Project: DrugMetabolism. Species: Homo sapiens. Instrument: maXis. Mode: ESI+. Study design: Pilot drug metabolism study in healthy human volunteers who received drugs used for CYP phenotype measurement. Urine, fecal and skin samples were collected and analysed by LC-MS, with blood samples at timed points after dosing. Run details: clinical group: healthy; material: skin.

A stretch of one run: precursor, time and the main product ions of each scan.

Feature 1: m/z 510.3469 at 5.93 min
85.0970	2
89.0570	3
133.0835	5
177.1094	2
373.2155	3
427.3404	41
428.3441	18
429.3448	2
499.3581	2
510.3450	100

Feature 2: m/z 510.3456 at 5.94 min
89.0563	2
133.0843	3
144.0732	2
146.0928	2
210.1294	2
427.3400	68
428.3437	32
429.3155	2
429.3578	2
510.3443	100

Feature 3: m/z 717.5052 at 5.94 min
117.0880	74
157.1012	53
175.1318	86
186.1232	96
215.1427	100
244.1634	64
389.2508	60
447.2951	61
505.3373	51
563.3795	55

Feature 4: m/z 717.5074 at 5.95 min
115.0738	55
117.0866	61
175.1331	72
186.1224	85
215.1452	87
244.1660	100
447.2930	73
505.3336	62
563.3775	96
715.5266	69

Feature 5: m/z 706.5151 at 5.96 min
108.0821	59
115.0723	38
117.0882	100
137.1055	57
166.1249	39
175.1326	78
204.1539	50
233.1734	72
702.9496	33
703.4947	47

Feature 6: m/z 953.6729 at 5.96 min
445.3747	1
449.1443	1
949.6303	1
949.6676	2
949.7220	3
950.6664	2
950.7214	2
951.6415	1
951.6915	2
953.6739	100

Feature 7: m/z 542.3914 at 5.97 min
81.0267	63
115.1086	82
117.0883	55
173.1529	100
175.1323	23
185.1339	57
214.1552	66
231.1944	30
233.1766	21
243.1774	21

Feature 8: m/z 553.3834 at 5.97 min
115.1105	1
173.1476	1
227.2105	1
471.3667	33
472.3669	5
473.3718	1
550.6269	29
551.3939	1
551.6306	14
553.3824	100

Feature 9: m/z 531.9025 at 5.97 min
89.0560	11
115.1091	34
117.0872	100
118.0915	12
173.1505	40
175.1316	42
233.1764	28
239.1473	11
449.3814	24
529.2777	22

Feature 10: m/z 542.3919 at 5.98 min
81.0256	55
115.1089	71
117.0865	28
173.1520	100
185.1340	82
214.1555	42
231.1974	28
233.1749	23
243.1774	16
487.3266	20

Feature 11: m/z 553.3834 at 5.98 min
115.1094	1
173.1521	1
214.1530	1
471.3656	32
472.3703	8
550.6307	19
551.3978	1
551.4312	1
551.6304	12
553.3825	100

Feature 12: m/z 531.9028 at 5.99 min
115.0738	10
115.1089	49
117.0885	100
133.0840	13
173.1508	32
175.1317	47
176.1316	10
233.1749	27
291.2164	10
449.3849	24

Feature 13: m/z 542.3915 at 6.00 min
81.0268	57
115.1082	63
117.0872	43
173.1529	100
175.1319	33
185.1334	77
214.1541	48
231.1950	42
243.1782	22
371.2407	18

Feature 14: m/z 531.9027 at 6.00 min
101.0918	14
115.0731	13
115.1095	57
117.0882	100
118.0920	11
173.1524	31
175.1310	83
233.1734	20
291.2153	12
449.3836	21

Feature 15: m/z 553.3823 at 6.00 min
115.1088	2
173.1513	2
471.3670	66
472.3683	15
473.3679	2
550.6295	21
551.6318	10
553.3823	100

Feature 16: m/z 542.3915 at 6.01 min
81.0268	48
115.1082	62
117.0873	38
173.1512	100
174.1561	23
175.1299	25
185.1331	44
214.1546	31
231.1956	36
243.1743	14

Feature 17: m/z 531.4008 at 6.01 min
115.0720	21
115.1083	59
117.0875	100
173.1539	33
175.1306	60
233.1741	29
239.1441	14
291.2115	14
449.3870	25
450.3892	13

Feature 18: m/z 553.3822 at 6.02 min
214.1575	2
471.3668	75
472.3683	19
473.3688	3
550.6296	29
551.6317	11
553.3828	100

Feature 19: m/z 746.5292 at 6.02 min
117.0892	18
175.1319	25
206.1372	11
215.1453	14
244.1634	12
273.1852	22
505.3351	12
743.5645	100
744.5681	67
744.8348	14

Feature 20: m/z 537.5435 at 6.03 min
173.1535	7
281.2953	38
282.2787	100
283.2844	18
299.3065	48
300.3120	9
423.3670	3
534.3919	9
535.3889	6
537.5367	71

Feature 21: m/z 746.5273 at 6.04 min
117.0893	69
157.1027	47
186.1226	82
215.1469	81
244.1665	62
273.1859	59
737.5052	47
743.5648	100
744.5718	57
744.8394	55

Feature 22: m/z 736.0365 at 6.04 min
101.0934	7
108.0814	13
117.0885	14
137.1042	12
166.1260	8
175.1328	17
204.1507	11
233.1750	20
262.1973	11
733.5409	100

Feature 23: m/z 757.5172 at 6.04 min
193.1084	3
233.1799	5
273.2014	4
302.2048	4
445.2981	4
681.4044	3
754.4990	8
755.0465	7
755.5566	10
757.5188	100

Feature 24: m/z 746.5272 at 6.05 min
99.0755	38
101.0925	45
117.0900	58
175.1316	49
186.1260	53
215.1440	74
244.1655	100
302.2095	54
505.3344	36
743.5633	44

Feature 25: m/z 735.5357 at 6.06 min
108.0834	32
115.0741	33
117.0882	60
137.1065	30
157.1200	31
175.1323	55
204.1553	48
233.1764	72
291.2142	33
733.5477	100

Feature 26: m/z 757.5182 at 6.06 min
207.0107	2
273.1899	2
317.1734	2
337.1093	4
591.4572	3
746.5316	2
754.4907	3
755.0359	3
755.5535	7
757.5167	100

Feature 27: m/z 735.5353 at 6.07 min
99.0775	30
108.0830	52
117.0878	100
137.1049	29
166.1265	43
175.1315	94
204.1535	75
233.1737	82
291.2156	73
733.5468	39

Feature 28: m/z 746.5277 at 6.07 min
117.0884	95
185.1160	49
186.1221	68
215.1427	100
244.1668	66
273.1852	58
302.2091	47
389.2504	50
447.2957	52
621.4216	62

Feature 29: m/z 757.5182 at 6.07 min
117.0879	3
331.2278	2
337.1078	6
507.3106	2
753.4899	2
754.5443	3
755.0381	3
755.4919	5
755.5344	5
757.5193	100

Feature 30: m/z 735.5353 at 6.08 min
108.0846	44
117.0874	100
137.1064	49
157.1186	33
166.1259	47
175.1304	80
204.1532	58
233.1743	83
262.1963	41
291.2178	32

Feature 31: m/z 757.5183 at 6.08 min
115.0703	2
117.0890	4
157.1174	3
273.1862	2
418.2882	2
503.3148	2
754.5018	3
755.0408	6
755.5432	5
757.5190	100

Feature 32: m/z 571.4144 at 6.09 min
81.0273	32
115.1086	60
117.0885	29
133.0847	43
173.1530	100
185.1317	45
214.1515	58
231.1959	32
283.1750	29
493.4105	86

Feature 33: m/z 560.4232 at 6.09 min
115.1064	31
117.0879	55
173.1532	23
175.1310	35
233.1740	21
291.2164	8
349.2647	5
557.4401	100
558.3785	9
558.4430	43

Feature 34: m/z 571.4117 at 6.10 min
81.0261	42
115.1086	49
117.0864	28
173.1534	100
175.1319	27
185.1346	45
214.1543	31
231.1939	23
243.1780	14
493.4131	37

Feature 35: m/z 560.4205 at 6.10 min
115.1092	60
117.0882	100
173.1504	45
175.1312	69
176.1349	27
233.1755	50
291.2165	16
349.2606	10
557.4377	69
558.4443	16

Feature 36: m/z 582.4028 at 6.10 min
115.1100	1
117.0858	1
173.1523	2
214.1541	2
231.1900	1
505.3047	2
558.0296	1
579.4208	1
579.9407	1
582.4022	100

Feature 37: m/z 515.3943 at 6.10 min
347.1402	2
416.2655	2
466.3446	6
467.3444	3
475.3503	3
477.8340	3
483.2753	3
489.8082	3
513.4131	46
515.3932	100

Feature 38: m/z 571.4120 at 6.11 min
81.0264	58
115.1086	85
117.0883	30
173.1520	100
175.1314	22
185.1339	62
214.1552	65
231.1953	29
243.1747	22
493.4131	29

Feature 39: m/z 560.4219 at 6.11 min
99.0771	7
115.1086	55
117.0880	100
173.1523	49
175.1311	50
176.1354	8
233.1737	27
291.2188	10
349.2633	8
560.4200	8

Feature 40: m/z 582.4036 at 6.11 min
115.1086	1
173.1492	2
185.1304	1
214.1540	1
243.1826	1
272.1957	1
579.4850	1
579.9277	1
580.4229	1
582.4030	100

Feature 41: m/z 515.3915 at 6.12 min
109.0938	3
319.2319	4
457.8578	3
466.3460	11
466.8406	9
467.3326	13
475.3520	4
489.7988	3
513.4111	30
515.3932	100

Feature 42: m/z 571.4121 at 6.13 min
81.0265	58
115.1083	71
117.0872	48
173.1523	100
175.1298	16
185.1330	55
214.1559	68
231.1950	31
243.1759	31
371.2382	16

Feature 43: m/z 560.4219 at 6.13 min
101.0932	7
115.0731	12
115.1080	47
117.0881	100
118.0921	6
173.1523	53
175.1312	63
233.1741	25
291.2170	9
349.2574	6

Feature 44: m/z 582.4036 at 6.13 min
115.1081	2
173.1529	2
185.1314	1
214.1524	1
579.4184	1
579.9213	1
580.4257	1
582.4027	100

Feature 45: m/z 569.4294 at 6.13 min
81.0263	43
115.1090	62
117.0886	30
173.1518	100
175.1306	18
185.1331	51
214.1557	42
231.1958	22
243.1741	30
371.2416	13

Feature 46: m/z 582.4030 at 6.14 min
81.0273	1
115.1088	1
173.1543	1
214.1526	1
243.1776	1
272.1989	1
330.2383	1
579.9280	1
580.4218	1
582.4036	100

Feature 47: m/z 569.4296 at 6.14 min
81.0268	57
115.1093	75
117.0878	39
173.1525	100
175.1310	16
185.1332	53
214.1551	59
231.1949	29
243.1782	31
272.1973	16

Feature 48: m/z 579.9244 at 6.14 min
115.1088	76
117.0892	24
173.1537	100
185.1325	26
214.1570	29
243.1781	31
260.2385	24
272.1970	50
560.4996	74
579.9211	53

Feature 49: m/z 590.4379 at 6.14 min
115.1081	18
117.0884	84
173.1520	43
175.1302	45
310.3095	27
515.3910	100
588.3839	32
588.4269	15
588.8776	17
590.4374	16

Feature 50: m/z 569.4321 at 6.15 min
81.0270	61
115.1088	79
117.0879	44
173.1522	100
185.1336	65
214.1548	86
231.1962	27
233.1739	24
243.1760	29
272.1973	19

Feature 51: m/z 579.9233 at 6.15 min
115.1141	100
117.0888	56
173.1520	82
185.1328	63
214.1591	82
243.1794	57
260.2349	59
272.2008	47
289.2358	38
301.2142	36

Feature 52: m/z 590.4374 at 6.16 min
101.0957	21
115.1102	27
117.0914	41
173.1524	35
175.1334	27
233.1718	46
310.3073	29
515.3863	100
588.3807	44
588.8820	37

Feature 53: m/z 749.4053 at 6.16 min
81.0270	4
99.0773	4
215.1427	3
302.7052	3
331.2246	4
337.1025	4
629.4719	3
745.5307	4
745.8398	4
749.4103	100

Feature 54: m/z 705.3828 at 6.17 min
89.0573	2
177.1110	2
365.1335	10
415.2631	2
473.1744	1
625.4893	3
671.4062	1
702.5062	2
703.5148	2
705.3818	100

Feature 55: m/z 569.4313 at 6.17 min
81.0264	35
115.1083	73
117.0876	36
173.1521	100
185.1333	58
214.1533	84
231.1959	30
243.1759	26
429.2835	19
567.3756	16

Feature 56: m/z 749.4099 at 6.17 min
117.0852	2
244.1669	6
325.1977	2
563.3781	3
621.4198	3
629.4629	5
670.5193	2
746.5026	3
747.5543	2
749.4087	100

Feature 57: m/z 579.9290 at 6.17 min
115.1086	92
157.1172	43
173.1563	49
189.1108	49
195.1349	48
214.1582	69
231.2044	40
260.2381	87
272.1953	55
560.4990	100

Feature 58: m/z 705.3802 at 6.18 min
233.1707	2
365.1390	19
366.1393	3
585.4250	3
625.4872	7
626.3217	2
626.4898	3
703.4856	4
703.5744	2
705.3829	100

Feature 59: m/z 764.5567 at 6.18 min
108.0826	30
115.0708	24
117.0884	45
157.1205	24
175.1305	68
195.1451	25
204.1519	30
233.1740	100
262.1963	19
291.2159	16

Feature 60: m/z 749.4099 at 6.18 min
133.0825	3
157.1232	2
166.1280	2
206.1362	2
629.4636	4
669.5209	5
745.8469	5
745.9929	2
747.5471	2
749.4083	100

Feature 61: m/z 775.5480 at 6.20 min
115.0730	53
117.0893	96
175.1324	92
186.1254	59
215.1446	100
273.1865	56
331.7290	59
447.2899	54
679.4610	66
691.4937	63

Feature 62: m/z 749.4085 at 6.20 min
117.0861	2
215.1409	2
299.2952	2
337.1019	2
669.5157	4
670.5233	2
745.5054	2
745.8652	2
747.5314	4
749.4068	100

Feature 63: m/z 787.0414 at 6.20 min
117.0898	7
273.1858	6
365.1364	7
366.1341	5
691.5024	10
692.4891	5
783.5268	6
784.5668	6
785.5319	24
787.0416	100

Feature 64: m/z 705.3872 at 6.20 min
89.0174	2
133.0812	3
365.1351	14
366.1404	6
585.4375	2
625.4993	7
626.4721	2
703.4732	2
703.5145	3
705.3834	100

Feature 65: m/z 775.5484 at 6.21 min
117.0874	67
157.1184	58
186.1225	88
215.1427	73
244.1650	100
273.1841	77
302.2086	98
389.2559	61
447.2945	61
691.4965	70

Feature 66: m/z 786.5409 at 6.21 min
117.0871	3
186.1266	2
365.1331	5
447.2914	3
691.4938	5
737.5034	3
783.5466	4
783.6074	3
784.0682	5
786.5392	100

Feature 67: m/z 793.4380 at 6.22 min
108.0834	3
117.0894	2
175.1332	4
204.1522	3
635.4623	3
673.4896	4
692.4971	7
790.6659	3
791.5597	4
793.4341	100

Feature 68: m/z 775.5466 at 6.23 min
117.0886	67
175.1335	66
186.1226	100
215.1452	66
273.1857	70
331.2267	56
447.2959	80
505.3375	62
691.4932	59
692.4963	64

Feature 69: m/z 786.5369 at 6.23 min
365.1354	7
366.1409	3
691.5068	8
692.5026	2
783.5454	2
783.6000	4
784.0650	6
784.5797	4
784.5928	4
786.5376	100

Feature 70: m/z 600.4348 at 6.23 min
81.0276	22
115.1102	62
117.0889	19
173.1513	88
175.1303	28
185.1347	90
214.1537	47
231.1969	21
243.1751	100
371.2422	28

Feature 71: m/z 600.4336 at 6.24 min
81.0276	33
115.1091	78
117.0877	31
173.1519	100
175.1299	31
185.1328	61
214.1537	40
231.1967	22
243.1747	37
272.1950	24

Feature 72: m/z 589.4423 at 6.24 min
99.0762	12
115.0721	8
115.1090	39
116.1118	8
117.0875	100
173.1505	33
175.1322	48
233.1732	17
291.2183	12
589.4419	7

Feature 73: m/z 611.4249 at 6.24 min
81.0286	1
115.1070	1
214.1555	2
231.1970	1
423.3633	32
424.3653	10
425.3699	4
608.9417	2
609.4426	2
611.4238	100

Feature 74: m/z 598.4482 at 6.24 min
81.0261	50
115.1088	94
117.0887	28
173.1527	100
175.1299	30
185.1351	52
214.1544	93
231.1932	25
243.1758	28
429.2867	23

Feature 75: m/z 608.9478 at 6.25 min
173.1523	8
185.1315	6
243.1735	9
423.3625	100
424.3627	18
589.9437	5
600.9276	7
605.4130	5
605.4805	7
608.9482	5

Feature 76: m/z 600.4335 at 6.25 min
81.0268	72
115.1089	75
117.0874	40
173.1518	100
175.1328	25
185.1348	73
214.1548	96
231.1956	40
243.1767	34
272.1985	21

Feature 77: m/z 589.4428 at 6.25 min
115.0713	8
115.1081	46
117.0886	100
118.0904	7
173.1522	41
175.1309	54
176.1363	7
233.1728	28
291.2178	11
586.0541	7

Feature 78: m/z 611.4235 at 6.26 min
117.0871	1
173.1550	1
231.1924	1
423.3626	7
424.3659	3
425.3859	1
600.4230	1
608.9384	1
609.4501	1
611.4245	100

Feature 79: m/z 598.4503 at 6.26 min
81.0274	32
115.1093	74
117.0897	30
173.1517	100
175.1323	21
185.1332	43
214.1554	41
231.1962	31
243.1765	40
272.1954	22

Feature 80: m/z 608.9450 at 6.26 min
115.1096	95
117.0866	33
173.1531	43
185.1360	51
214.1571	46
231.1931	43
243.1735	34
423.3668	100
424.3637	61
608.9449	77

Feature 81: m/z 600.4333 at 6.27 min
81.0266	53
115.1092	78
117.0880	31
173.1523	100
175.1309	25
185.1343	65
214.1552	100
231.1949	37
243.1762	43
272.1967	21

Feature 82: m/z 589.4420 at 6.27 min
99.0769	10
101.0915	10
115.0723	9
115.1082	63
117.0880	100
118.0914	11
173.1529	55
175.1319	68
233.1725	35
291.2168	14

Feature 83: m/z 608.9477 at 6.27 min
115.1081	69
173.1510	78
175.1351	27
214.1551	100
243.1771	48
301.2187	26
423.3636	48
600.9231	23
605.4625	22
608.9431	62

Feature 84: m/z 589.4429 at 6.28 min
101.0927	10
115.0723	7
115.1086	62
117.0881	100
118.0926	7
173.1525	58
174.1508	11
175.1316	73
233.1746	35
291.2185	13

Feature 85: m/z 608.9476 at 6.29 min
115.1088	100
173.1512	89
185.1316	39
214.1577	68
231.1953	45
272.1972	30
301.2196	49
423.3492	31
485.3471	28
608.9480	77

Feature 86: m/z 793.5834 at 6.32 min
117.0874	44
137.1053	33
157.1217	38
166.1251	40
173.1132	44
175.1315	43
176.1362	34
204.1551	76
233.1771	100
320.2413	50

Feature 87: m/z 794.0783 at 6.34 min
99.0768	47
108.0816	49
117.0874	100
137.1038	93
145.1214	80
166.1250	48
175.1311	69
204.1496	79
233.1735	72
262.1937	54

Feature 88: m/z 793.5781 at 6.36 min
99.0779	39
108.0814	33
115.0739	22
117.0883	66
137.1053	46
166.1263	50
175.1320	100
233.1718	59
262.1966	34
291.2169	38

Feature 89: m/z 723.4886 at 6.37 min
439.2069	11
495.2682	25
551.3298	38
552.3339	12
607.3906	49
608.3942	23
663.4548	100
664.4564	45
665.4650	17
685.4374	24

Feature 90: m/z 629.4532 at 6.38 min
81.0264	52
115.1096	47
117.0891	47
173.1511	100
175.1292	36
185.1330	93
214.1560	76
231.1981	68
243.1768	40
272.1960	29

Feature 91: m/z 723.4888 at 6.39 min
495.2652	23
551.3293	35
552.3314	14
607.3890	53
608.3958	15
663.4538	100
664.4572	47
665.4603	11
685.4341	23
686.4360	9

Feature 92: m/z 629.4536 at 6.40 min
81.0278	40
115.1087	42
117.0875	47
173.1523	100
185.1365	30
214.1537	83
231.1966	26
243.1747	21
301.7250	16
371.2427	18

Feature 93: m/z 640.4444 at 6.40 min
115.1122	2
173.1522	4
185.1386	1
214.1605	1
272.1980	1
325.1974	1
637.9664	6
638.3979	1
638.4575	2
640.4453	100

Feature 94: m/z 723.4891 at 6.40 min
495.2660	22
551.3281	29
552.3317	11
607.3909	41
608.3942	17
663.4539	100
664.4576	51
665.4598	11
685.4348	26
686.4370	9

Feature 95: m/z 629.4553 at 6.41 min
81.0275	34
115.1087	64
117.0884	45
173.1517	99
185.1317	58
214.1546	100
231.1987	26
243.1777	50
272.1970	18
429.2842	17

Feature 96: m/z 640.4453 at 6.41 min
115.1074	1
173.1526	2
174.1558	1
185.1346	1
214.1545	1
243.1762	1
411.3619	1
637.9669	1
638.4760	2
640.4452	100

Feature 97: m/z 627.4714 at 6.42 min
81.0265	58
115.1085	87
117.0871	50
173.1525	100
185.1322	72
214.1558	95
231.1957	31
243.1760	43
272.1986	27
624.0327	89

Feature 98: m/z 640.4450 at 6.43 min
81.0255	1
115.1079	1
173.1558	1
214.1541	1
243.1756	1
272.1947	1
629.9591	1
637.9722	3
638.4584	2
640.4453	100

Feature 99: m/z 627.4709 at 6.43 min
81.0264	42
115.1078	67
117.0883	34
173.1525	94
185.1327	55
214.1550	100
231.1953	27
243.1761	29
272.1979	25
624.0339	47

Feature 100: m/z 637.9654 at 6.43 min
81.0254	22
115.1094	50
173.1515	44
185.1343	28
214.1586	22
243.1744	33
617.4467	27
635.4683	39
636.4570	28
637.9644	100
